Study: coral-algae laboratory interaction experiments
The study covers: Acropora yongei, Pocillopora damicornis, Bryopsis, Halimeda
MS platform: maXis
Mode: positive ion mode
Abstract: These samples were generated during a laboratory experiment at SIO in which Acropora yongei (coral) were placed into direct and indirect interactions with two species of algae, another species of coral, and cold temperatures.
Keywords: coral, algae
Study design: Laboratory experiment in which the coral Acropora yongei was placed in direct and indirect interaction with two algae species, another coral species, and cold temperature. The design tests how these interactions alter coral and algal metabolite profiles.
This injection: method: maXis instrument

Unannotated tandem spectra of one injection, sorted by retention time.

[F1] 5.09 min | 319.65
    127.04 : 62
    143.10 : 62
    147.08 : 56
    174.95 : 59
    184.07 : 100
    207.04 : 56
    208.09 : 61
    224.90 : 57
    226.40 : 66
    228.22 : 59
    229.88 : 60
    234.91 : 75
    243.87 : 59
    252.91 : 59
    258.92 : 66
    260.90 : 81
    280.90 : 59
    290.91 : 66

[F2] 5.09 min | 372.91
    131.09 : 28
    269.39 : 27
    284.09 : 29
    285.97 : 27
    291.89 : 31
    296.37 : 29
    303.84 : 31
    305.85 : 26
    311.39 : 27
    311.88 : 30
    317.63 : 28
    318.86 : 33
    336.87 : 72
    338.87 : 34
    353.92 : 27
    354.88 : 100
    355.88 : 44
    373.12 : 27

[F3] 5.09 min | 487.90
    249.94 : 25
    314.85 : 43
    331.22 : 28
    332.86 : 39
    341.19 : 25
    342.87 : 25
    350.88 : 36
    351.87 : 31
    368.88 : 39
    375.83 : 30
    392.82 : 79
    392.87 : 25
    394.83 : 27
    410.84 : 100
    412.85 : 29
    413.33 : 27
    428.85 : 80
    430.85 : 31

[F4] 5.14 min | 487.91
    160.07 : 30
    289.08 : 28
    295.40 : 28
    307.15 : 29
    343.47 : 28
    350.88 : 41
    351.89 : 25
    363.11 : 27
    374.83 : 35
    392.83 : 69
    393.82 : 33
    394.84 : 41
    410.85 : 80
    411.84 : 29
    428.84 : 100
    428.87 : 40
    429.85 : 51
    446.87 : 28

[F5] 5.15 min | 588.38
    45.54 : 6
    60.47 : 6
    69.71 : 6
    80.35 : 6
    118.76 : 6
    135.85 : 5
    150.64 : 6
    179.71 : 6
    184.07 : 100
    185.07 : 12
    323.26 : 6
    405.29 : 10
    405.30 : 14
    405.38 : 6
    425.03 : 6
    433.82 : 6
    481.23 : 8
    487.14 : 8

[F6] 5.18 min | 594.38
    104.10 : 46
    132.10 : 33
    173.03 : 35
    191.19 : 27
    248.12 : 29
    305.22 : 100
    305.28 : 28
    306.23 : 42
    345.93 : 29
    379.25 : 31
    394.99 : 28
    411.29 : 42
    416.88 : 27
    419.84 : 35
    440.77 : 27
    473.38 : 28
    594.34 : 46
    594.38 : 52

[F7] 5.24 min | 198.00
    84.67 : 18
    100.46 : 19
    116.94 : 22
    117.07 : 15
    118.93 : 14
    120.95 : 37
    122.95 : 23
    125.94 : 19
    138.96 : 100
    139.95 : 15
    148.96 : 14
    150.96 : 20
    152.96 : 14
    156.96 : 83
    158.98 : 22
    174.97 : 44
    176.98 : 22
    194.92 : 30

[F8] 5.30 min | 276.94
    97.96 : 12
    112.99 : 13
    134.94 : 18
    174.90 : 17
    180.95 : 12
    185.91 : 13
    188.51 : 12
    194.90 : 19
    198.93 : 100
    199.93 : 24
    200.93 : 19
    205.87 : 13
    208.92 : 15
    216.94 : 46
    217.94 : 22
    218.94 : 28
    225.92 : 14
    234.95 : 39

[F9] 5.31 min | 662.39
    157.06 : 34
    157.13 : 36
    215.17 : 31
    233.07 : 36
    239.62 : 31
    261.03 : 36
    364.93 : 32
    445.29 : 72
    461.29 : 100
    464.62 : 30
    485.51 : 31
    507.75 : 31
    513.81 : 29
    547.78 : 30
    569.28 : 66
    571.30 : 45
    616.99 : 32
    628.35 : 63

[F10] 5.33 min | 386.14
    105.07 : 50
    147.99 : 52
    205.03 : 53
    215.18 : 51
    215.88 : 57
    225.07 : 58
    245.58 : 52
    258.08 : 50
    289.85 : 50
    300.89 : 100
    310.88 : 73
    323.36 : 56
    328.90 : 66
    329.89 : 74
    332.85 : 53
    346.89 : 58
    355.14 : 51
    361.89 : 68

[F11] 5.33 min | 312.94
    104.12 : 34
    125.00 : 47
    138.53 : 31
    140.91 : 40
    184.07 : 59
    215.89 : 50
    243.90 : 28
    245.87 : 51
    246.89 : 28
    252.93 : 29
    258.90 : 86
    259.90 : 31
    272.89 : 37
    276.91 : 100
    278.89 : 31
    294.92 : 58
    296.90 : 34
    312.92 : 28

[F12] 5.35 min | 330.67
    123.54 : 50
    136.74 : 53
    156.55 : 53
    214.95 : 41
    225.88 : 45
    229.97 : 45
    232.92 : 55
    234.87 : 43
    260.92 : 44
    268.90 : 43
    270.89 : 44
    271.52 : 45
    272.89 : 100
    280.11 : 45
    283.40 : 49
    290.90 : 42
    295.36 : 43
    311.33 : 50

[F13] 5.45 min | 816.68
    54.62 : 16
    241.17 : 15
    319.18 : 16
    343.92 : 16
    356.15 : 100
    356.65 : 42
    357.15 : 22
    357.65 : 34
    359.13 : 17
    555.24 : 17
    698.31 : 15
    702.72 : 15
    717.71 : 16
    722.25 : 16
    750.82 : 15
    760.97 : 16
    801.83 : 16
    814.26 : 19

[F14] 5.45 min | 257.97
    101.01 : 26
    110.02 : 29
    131.00 : 29
    138.02 : 24
    147.03 : 78
    149.00 : 43
    149.47 : 25
    156.04 : 35
    183.43 : 28
    194.91 : 45
    198.93 : 81
    200.92 : 33
    216.94 : 33
    217.94 : 39
    218.94 : 44
    226.12 : 27
    234.95 : 100
    250.94 : 43

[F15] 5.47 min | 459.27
    97.03 : 32
    166.00 : 32
    175.01 : 53
    179.14 : 29
    187.02 : 30
    215.07 : 31
    219.09 : 32
    222.07 : 30
    224.09 : 32
    234.13 : 36
    250.08 : 29
    266.58 : 30
    276.14 : 44
    279.05 : 29
    280.04 : 30
    336.60 : 29
    339.89 : 31
    459.26 : 100

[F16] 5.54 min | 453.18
    130.73 : 63
    147.04 : 72
    153.04 : 56
    166.05 : 56
    179.14 : 61
    188.02 : 59
    198.92 : 62
    203.55 : 60
    205.99 : 58
    231.58 : 60
    243.98 : 62
    275.06 : 58
    276.13 : 100
    349.26 : 57
    351.57 : 61
    358.96 : 63
    420.96 : 64
    453.16 : 58

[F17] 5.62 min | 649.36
    184.08 : 15
    293.08 : 12
    321.04 : 11
    339.07 : 14
    437.20 : 85
    438.19 : 30
    439.21 : 10
    445.30 : 12
    487.27 : 11
    505.77 : 13
    523.21 : 20
    535.75 : 10
    541.23 : 20
    542.24 : 14
    543.20 : 12
    543.23 : 12
    547.23 : 21
    649.33 : 100

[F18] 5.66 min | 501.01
    56.33 : 29
    124.99 : 36
    185.01 : 46
    235.22 : 29
    297.14 : 29
    319.96 : 30
    355.56 : 32
    368.46 : 30
    370.13 : 29
    395.32 : 29
    420.53 : 33
    424.83 : 30
    426.91 : 34
    453.15 : 54
    453.98 : 33
    457.16 : 35
    486.63 : 38
    499.15 : 100

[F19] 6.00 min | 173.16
    52.96 : 21
    104.91 : 24
    105.62 : 26
    115.05 : 33
    116.93 : 100
    118.94 : 42
    119.08 : 22
    120.95 : 44
    122.60 : 15
    129.59 : 7
    131.04 : 24
    132.06 : 20
    134.94 : 34
    136.55 : 16
    138.95 : 21
    152.96 : 37
    156.96 : 29
    159.10 : 31

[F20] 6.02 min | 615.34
    184.08 : 27
    208.00 : 30
    270.14 : 57
    358.07 : 23
    383.18 : 100
    383.67 : 30
    384.19 : 21
    400.22 : 20
    427.90 : 22
    433.33 : 26
    458.97 : 20
    460.30 : 19
    484.28 : 20
    531.32 : 24
    534.27 : 21
    538.51 : 20
    571.01 : 23
    571.25 : 37

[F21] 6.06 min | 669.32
    73.84 : 9
    169.10 : 8
    213.01 : 8
    266.10 : 7
    283.02 : 100
    284.03 : 8
    383.16 : 7
    387.29 : 37
    388.30 : 18
    389.28 : 8
    411.57 : 7
    417.06 : 7
    454.73 : 9
    457.31 : 7
    490.15 : 8
    513.21 : 8
    592.84 : 7
    669.30 : 18

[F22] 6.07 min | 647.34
    75.45 : 27
    97.53 : 23
    108.67 : 25
    121.11 : 26
    145.12 : 27
    321.11 : 28
    356.16 : 24
    374.12 : 28
    387.29 : 100
    388.30 : 92
    389.31 : 32
    424.84 : 25
    433.08 : 29
    459.67 : 24
    488.14 : 24
    497.19 : 29
    527.01 : 24
    530.19 : 26

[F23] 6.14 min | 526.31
    104.11 : 67
    109.10 : 58
    117.08 : 54
    145.13 : 54
    157.11 : 59
    161.14 : 73
    226.74 : 61
    280.10 : 56
    283.06 : 60
    283.12 : 54
    289.98 : 54
    303.64 : 53
    318.96 : 54
    336.88 : 58
    367.20 : 54
    385.26 : 100
    387.30 : 74
    506.86 : 55

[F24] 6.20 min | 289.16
    102.96 : 25
    104.11 : 27
    111.51 : 55
    115.06 : 23
    118.93 : 26
    120.52 : 28
    125.02 : 23
    129.53 : 31
    131.00 : 56
    134.99 : 24
    136.93 : 24
    138.53 : 25
    155.04 : 26
    161.13 : 24
    162.95 : 100
    183.91 : 28
    194.44 : 24
    222.02 : 31

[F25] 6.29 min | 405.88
    104.11 : 71
    149.04 : 46
    187.12 : 44
    240.10 : 69
    264.02 : 47
    276.49 : 53
    276.67 : 54
    281.14 : 44
    295.65 : 69
    304.66 : 100
    305.15 : 99
    306.67 : 48
    317.10 : 50
    339.17 : 75
    357.16 : 59
    363.11 : 62
    369.22 : 53
    370.22 : 59

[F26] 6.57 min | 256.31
    95.09 : 28
    97.91 : 29
    98.54 : 27
    140.92 : 30
    158.94 : 26
    166.27 : 30
    170.94 : 25
    198.93 : 100
    199.93 : 27
    211.04 : 26
    213.42 : 29
    213.95 : 26
    216.93 : 41
    218.94 : 26
    222.03 : 27
    234.95 : 28
    235.95 : 43
    256.30 : 57

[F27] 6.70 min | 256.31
    118.92 : 50
    129.07 : 30
    140.92 : 55
    145.07 : 27
    146.91 : 49
    146.98 : 41
    159.92 : 29
    166.90 : 31
    177.90 : 29
    194.91 : 73
    198.93 : 100
    204.43 : 38
    212.93 : 65
    216.93 : 49
    216.95 : 61
    221.93 : 34
    224.43 : 34
    234.96 : 39

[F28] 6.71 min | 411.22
    110.98 : 9
    124.94 : 10
    156.03 : 9
    212.99 : 9
    232.97 : 9
    255.88 : 9
    290.92 : 10
    291.17 : 100
    292.17 : 29
    293.19 : 9
    309.17 : 53
    310.17 : 19
    321.14 : 10
    327.20 : 17
    332.93 : 9
    333.92 : 9
    335.87 : 10
    349.86 : 10

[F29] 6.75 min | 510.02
    177.02 : 31
    286.13 : 30
    324.19 : 38
    346.22 : 31
    359.29 : 30
    360.10 : 41
    368.14 : 30
    390.59 : 43
    407.82 : 31
    438.87 : 40
    469.27 : 100
    490.12 : 32
    491.14 : 32
    494.03 : 33
    498.79 : 31
    507.31 : 32
    508.38 : 48
    510.39 : 33

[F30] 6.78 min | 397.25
    81.52 : 53
    105.08 : 56
    163.02 : 62
    203.03 : 74
    213.97 : 57
    221.04 : 61
    222.89 : 57
    227.97 : 64
    245.88 : 62
    278.86 : 53
    291.41 : 72
    311.61 : 58
    334.89 : 54
    352.37 : 56
    352.98 : 56
    357.19 : 100
    359.89 : 81
    378.90 : 68

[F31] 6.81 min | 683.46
    176.42 : 16
    239.13 : 16
    265.06 : 18
    301.14 : 19
    358.17 : 17
    363.22 : 32
    364.25 : 22
    375.18 : 22
    423.72 : 26
    484.30 : 20
    485.26 : 16
    486.15 : 16
    519.16 : 22
    560.67 : 16
    563.73 : 21
    599.30 : 16
    611.79 : 16
    683.43 : 100

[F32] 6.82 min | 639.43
    112.54 : 9
    124.99 : 7
    133.09 : 8
    275.09 : 7
    277.10 : 8
    352.20 : 8
    357.18 : 7
    363.22 : 22
    364.25 : 7
    364.27 : 7
    412.83 : 7
    436.08 : 7
    456.82 : 8
    478.76 : 7
    480.99 : 8
    543.71 : 9
    610.96 : 7
    639.41 : 100

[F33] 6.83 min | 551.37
    104.11 : 8
    144.10 : 9
    149.10 : 8
    183.03 : 9
    301.14 : 8
    324.61 : 9
    326.10 : 10
    353.35 : 9
    363.07 : 8
    388.25 : 8
    399.35 : 11
    419.28 : 8
    421.49 : 8
    433.49 : 9
    462.25 : 11
    464.85 : 8
    548.28 : 13
    551.35 : 100

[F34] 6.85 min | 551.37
    99.08 : 5
    119.09 : 5
    140.14 : 5
    236.14 : 10
    289.06 : 6
    294.29 : 5
    340.92 : 6
    351.36 : 6
    367.30 : 5
    396.05 : 6
    414.84 : 5
    415.81 : 5
    419.18 : 5
    459.98 : 6
    461.27 : 7
    463.95 : 5
    509.10 : 5
    551.35 : 100

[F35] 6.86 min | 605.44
    274.11 : 16
    288.59 : 16
    304.19 : 12
    319.17 : 26
    321.22 : 13
    329.20 : 13
    341.39 : 16
    388.88 : 12
    390.02 : 16
    444.01 : 12
    476.18 : 11
    480.93 : 12
    498.22 : 13
    525.78 : 12
    526.28 : 15
    528.24 : 12
    561.10 : 12
    605.42 : 100

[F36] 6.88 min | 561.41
    120.97 : 10
    218.91 : 10
    251.91 : 9
    289.01 : 13
    301.67 : 10
    421.31 : 13
    429.69 : 9
    452.01 : 11
    459.21 : 12
    462.81 : 9
    496.26 : 9
    507.34 : 11
    518.25 : 10
    541.28 : 10
    545.32 : 10
    561.08 : 10
    561.40 : 100
    561.48 : 16

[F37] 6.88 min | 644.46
    120.63 : 11
    141.05 : 10
    184.10 : 13
    214.92 : 11
    236.93 : 10
    304.21 : 13
    351.23 : 11
    363.21 : 100
    363.27 : 11
    364.22 : 28
    365.22 : 13
    372.84 : 11
    435.10 : 11
    538.58 : 11
    543.39 : 14
    552.20 : 12
    600.44 : 13
    644.44 : 18

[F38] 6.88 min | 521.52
    153.02 : 18
    170.41 : 15
    184.07 : 100
    198.13 : 13
    210.17 : 14
    377.46 : 22
    422.83 : 18
    444.29 : 15
    446.78 : 15
    450.80 : 15
    451.53 : 15
    454.00 : 14
    498.48 : 14
    510.51 : 15
    518.37 : 26
    518.39 : 17
    519.38 : 21
    519.82 : 14

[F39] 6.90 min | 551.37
    106.05 : 25
    155.02 : 25
    210.70 : 24
    251.95 : 23
    265.59 : 23
    277.18 : 25
    321.47 : 37
    325.23 : 29
    343.20 : 26
    350.89 : 25
    367.32 : 87
    367.35 : 37
    461.27 : 31
    465.04 : 24
    466.45 : 23
    493.69 : 24
    503.18 : 24
    551.35 : 100

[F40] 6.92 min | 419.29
    71.92 : 10
    127.04 : 9
    171.07 : 13
    184.07 : 11
    194.99 : 9
    228.00 : 9
    240.91 : 10
    246.04 : 11
    280.96 : 9
    283.36 : 10
    293.14 : 15
    300.06 : 10
    338.00 : 9
    359.38 : 9
    362.34 : 11
    369.22 : 17
    419.28 : 100
    419.34 : 9

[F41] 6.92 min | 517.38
    124.08 : 11
    249.90 : 12
    338.08 : 12
    341.19 : 25
    348.30 : 12
    355.16 : 11
    360.87 : 13
    365.00 : 11
    367.19 : 13
    368.55 : 12
    378.86 : 12
    385.18 : 12
    431.98 : 12
    442.51 : 13
    445.06 : 14
    501.04 : 13
    515.33 : 12
    517.37 : 100

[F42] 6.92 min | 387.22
    178.02 : 16
    187.11 : 16
    189.03 : 16
    198.09 : 17
    211.00 : 16
    239.10 : 16
    267.17 : 100
    268.16 : 23
    269.92 : 17
    285.17 : 42
    289.17 : 16
    303.18 : 20
    303.21 : 19
    308.52 : 16
    328.89 : 21
    329.21 : 16
    385.29 : 24
    387.33 : 16

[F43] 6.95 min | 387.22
    157.54 : 18
    171.49 : 17
    190.63 : 17
    194.91 : 21
    240.93 : 16
    260.91 : 15
    262.88 : 17
    265.33 : 16
    267.16 : 32
    285.26 : 17
    286.87 : 15
    300.89 : 43
    303.18 : 17
    307.06 : 20
    310.17 : 17
    325.39 : 20
    329.15 : 17
    385.29 : 100

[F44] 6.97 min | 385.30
    111.51 : 15
    147.12 : 13
    184.11 : 13
    220.48 : 13
    228.06 : 15
    234.40 : 13
    253.65 : 15
    267.17 : 14
    270.31 : 20
    281.90 : 13
    285.18 : 16
    285.88 : 14
    290.88 : 14
    291.57 : 16
    295.56 : 13
    310.89 : 18
    314.05 : 15
    385.29 : 100

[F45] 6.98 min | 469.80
    98.99 : 29
    157.54 : 18
    240.10 : 27
    268.12 : 24
    281.66 : 62
    282.17 : 56
    283.17 : 25
    290.67 : 100
    291.67 : 29
    327.66 : 20
    341.18 : 68
    357.96 : 19
    367.36 : 19
    394.86 : 23
    399.24 : 36
    410.84 : 21
    411.58 : 23
    469.79 : 24

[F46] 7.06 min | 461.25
    49.39 : 29
    136.93 : 65
    136.96 : 30
    136.99 : 29
    161.84 : 30
    187.96 : 29
    204.01 : 29
    210.96 : 33
    266.58 : 33
    294.32 : 50
    304.99 : 30
    312.33 : 34
    342.18 : 34
    348.15 : 34
    387.22 : 29
    415.17 : 34
    444.22 : 61
    461.24 : 100

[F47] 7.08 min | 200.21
    79.51 : 40
    83.43 : 38
    89.83 : 40
    116.93 : 52
    120.95 : 78
    122.95 : 60
    128.06 : 46
    138.95 : 100
    138.97 : 49
    139.89 : 40
    139.95 : 42
    140.96 : 56
    142.96 : 36
    158.98 : 38
    166.97 : 36
    175.86 : 41
    176.97 : 37
    183.94 : 52

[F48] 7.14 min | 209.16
    53.72 : 27
    61.78 : 27
    88.95 : 37
    94.88 : 29
    99.94 : 34
    116.93 : 31
    119.73 : 26
    120.95 : 60
    121.96 : 37
    121.99 : 26
    122.95 : 32
    123.94 : 26
    125.03 : 37
    138.96 : 43
    143.95 : 32
    146.95 : 30
    174.99 : 34
    194.91 : 100

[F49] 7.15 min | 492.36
    109.10 : 20
    151.16 : 16
    155.01 : 16
    199.16 : 12
    274.68 : 13
    320.33 : 100
    321.33 : 43
    322.84 : 12
    338.34 : 43
    386.81 : 13
    390.86 : 11
    394.83 : 13
    396.21 : 11
    399.41 : 13
    418.29 : 13
    446.27 : 16
    474.34 : 12
    492.33 : 14

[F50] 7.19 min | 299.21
    111.46 : 49
    123.03 : 41
    139.91 : 42
    140.92 : 100
    142.92 : 38
    143.08 : 43
    158.94 : 39
    165.08 : 46
    167.03 : 38
    174.89 : 41
    180.96 : 40
    194.91 : 53
    196.96 : 41
    206.04 : 40
    249.11 : 38
    260.93 : 41
    262.93 : 46
    276.11 : 40

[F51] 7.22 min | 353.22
    99.07 : 52
    163.15 : 46
    188.54 : 42
    194.91 : 100
    194.94 : 43
    195.95 : 43
    216.89 : 48
    231.04 : 42
    244.88 : 43
    250.91 : 72
    270.88 : 47
    276.35 : 46
    279.88 : 43
    284.92 : 48
    286.11 : 43
    314.88 : 52
    323.99 : 48
    331.39 : 43

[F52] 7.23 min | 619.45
    118.08 : 17
    175.16 : 16
    291.14 : 19
    315.16 : 15
    325.07 : 14
    349.26 : 16
    357.14 : 14
    368.90 : 15
    386.95 : 17
    390.83 : 18
    462.77 : 16
    535.26 : 14
    545.28 : 17
    571.19 : 19
    584.73 : 18
    591.29 : 16
    605.20 : 15
    619.43 : 100

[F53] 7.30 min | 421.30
    104.06 : 11
    175.50 : 11
    204.11 : 17
    210.13 : 12
    212.12 : 10
    219.13 : 13
    266.09 : 12
    266.12 : 10
    267.61 : 11
    285.92 : 10
    309.17 : 14
    364.32 : 10
    385.26 : 18
    387.97 : 10
    403.28 : 100
    404.28 : 34
    405.29 : 17
    421.28 : 10

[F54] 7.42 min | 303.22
    52.23 : 25
    109.10 : 23
    123.12 : 23
    128.06 : 24
    131.00 : 100
    149.02 : 46
    165.13 : 24
    197.63 : 30
    206.12 : 23
    212.24 : 25
    220.93 : 25
    221.12 : 24
    229.18 : 31
    229.57 : 27
    253.42 : 24
    263.24 : 28
    264.39 : 23
    290.88 : 24

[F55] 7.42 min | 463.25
    95.58 : 25
    112.02 : 26
    131.01 : 24
    195.13 : 23
    226.07 : 23
    283.65 : 27
    294.31 : 57
    303.12 : 24
    309.12 : 24
    316.85 : 23
    319.20 : 53
    327.21 : 29
    341.18 : 24
    343.20 : 100
    365.15 : 26
    382.17 : 25
    402.00 : 32
    456.60 : 32

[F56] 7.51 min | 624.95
    165.09 : 39
    195.14 : 35
    203.18 : 31
    267.21 : 32
    285.23 : 32
    299.13 : 32
    303.24 : 39
    325.20 : 100
    331.15 : 35
    341.18 : 95
    438.30 : 34
    479.81 : 32
    535.17 : 34
    549.16 : 33
    551.19 : 34
    553.22 : 41
    557.14 : 32
    622.02 : 48

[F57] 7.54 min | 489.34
    81.35 : 33
    131.00 : 53
    171.11 : 26
    210.13 : 27
    271.84 : 30
    288.89 : 27
    308.91 : 31
    320.16 : 29
    345.23 : 45
    368.85 : 29
    392.83 : 40
    410.86 : 44
    425.22 : 29
    428.85 : 37
    465.16 : 34
    472.32 : 42
    487.10 : 54
    489.33 : 100

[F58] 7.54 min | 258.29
    66.49 : 48
    74.56 : 41
    93.06 : 44
    98.97 : 47
    105.07 : 42
    107.11 : 51
    127.56 : 44
    131.00 : 100
    136.93 : 70
    143.08 : 43
    146.95 : 44
    162.09 : 45
    179.14 : 42
    180.92 : 60
    182.94 : 41
    198.92 : 64
    235.93 : 58
    252.95 : 42

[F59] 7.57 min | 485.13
    112.99 : 28
    131.00 : 59
    133.10 : 26
    142.06 : 25
    151.33 : 27
    154.08 : 26
    210.13 : 61
    224.08 : 29
    246.61 : 29
    249.20 : 25
    304.57 : 30
    345.21 : 100
    346.20 : 33
    349.21 : 25
    448.47 : 30
    468.48 : 28
    471.32 : 40
    485.11 : 50

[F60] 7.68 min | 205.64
    58.50 : 34
    97.55 : 54
    99.41 : 32
    104.97 : 32
    108.82 : 44
    109.55 : 41
    112.99 : 36
    123.11 : 35
    123.13 : 35
    125.99 : 37
    131.00 : 100
    138.97 : 48
    141.10 : 41
    143.97 : 42
    152.95 : 37
    155.52 : 49
    156.98 : 37
    175.96 : 39
